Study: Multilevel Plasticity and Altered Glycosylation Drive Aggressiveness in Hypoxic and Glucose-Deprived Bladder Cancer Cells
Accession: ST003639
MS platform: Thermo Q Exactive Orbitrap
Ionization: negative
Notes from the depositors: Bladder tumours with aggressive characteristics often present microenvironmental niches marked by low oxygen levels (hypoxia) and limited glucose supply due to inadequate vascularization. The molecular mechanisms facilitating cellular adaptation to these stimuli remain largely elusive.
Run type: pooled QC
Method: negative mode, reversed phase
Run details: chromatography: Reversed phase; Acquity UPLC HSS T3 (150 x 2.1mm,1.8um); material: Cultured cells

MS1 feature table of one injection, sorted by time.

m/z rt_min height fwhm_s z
453.7872 0.02 8.5e4 36 -
178.9881 0.06 8.6e4 32 -
174.9631 0.06 7.3e4 13 -
229.9645 0.06 6.0e4 6 -
237.8884 0.06 5.8e4 11 -
314.8186 0.08 1.7e5 39 -
244.8850 0.08 7.6e4 39 -
136.9317 0.08 6.6e4 35 -
267.8993 0.11 1.8e5 38 -
313.8135 0.11 1.8e5 40 -
323.8498 0.11 9.6e4 36 -
82.9530 0.11 6.9e4 40 -
379.8215 0.11 5.7e4 11 -
337.8921 0.11 5.0e4 6 -
222.9135 0.13 3.8e5 42 -
178.9841 0.13 1.7e5 36 -
119.9143 0.13 1.7e5 43 -
101.9509 0.13 1.6e5 40 -
291.8668 0.13 1.5e5 40 -
177.9407 0.13 9.7e4 43 -
190.8583 0.13 7.8e4 34 -
252.8301 0.13 7.5e4 35 -
120.8980 0.13 7.1e4 9 -
80.9738 0.13 6.8e4 35 -
219.0512 0.13 6.8e4 8 -
154.9469 0.13 6.8e4 18 -
242.9173 0.13 6.3e4 8 -
269.9072 0.13 6.0e4 12 -
277.9157 0.13 5.5e4 12 -
272.9599 0.13 5.4e4 20 -
232.8591 0.15 2.9e5 40 -
178.9490 0.15 2.6e5 43 -
156.9388 0.15 2.5e5 46 -
311.8341 0.15 2.0e5 40 -
287.7994 0.15 1.3e5 38 -
168.9313 0.15 6.2e4 34 -
295.9169 0.15 5.5e4 8 -
191.9286 0.17 1.4e5 42 -
343.8463 0.17 1.2e5 40 -
316.8719 0.17 5.2e4 9 -
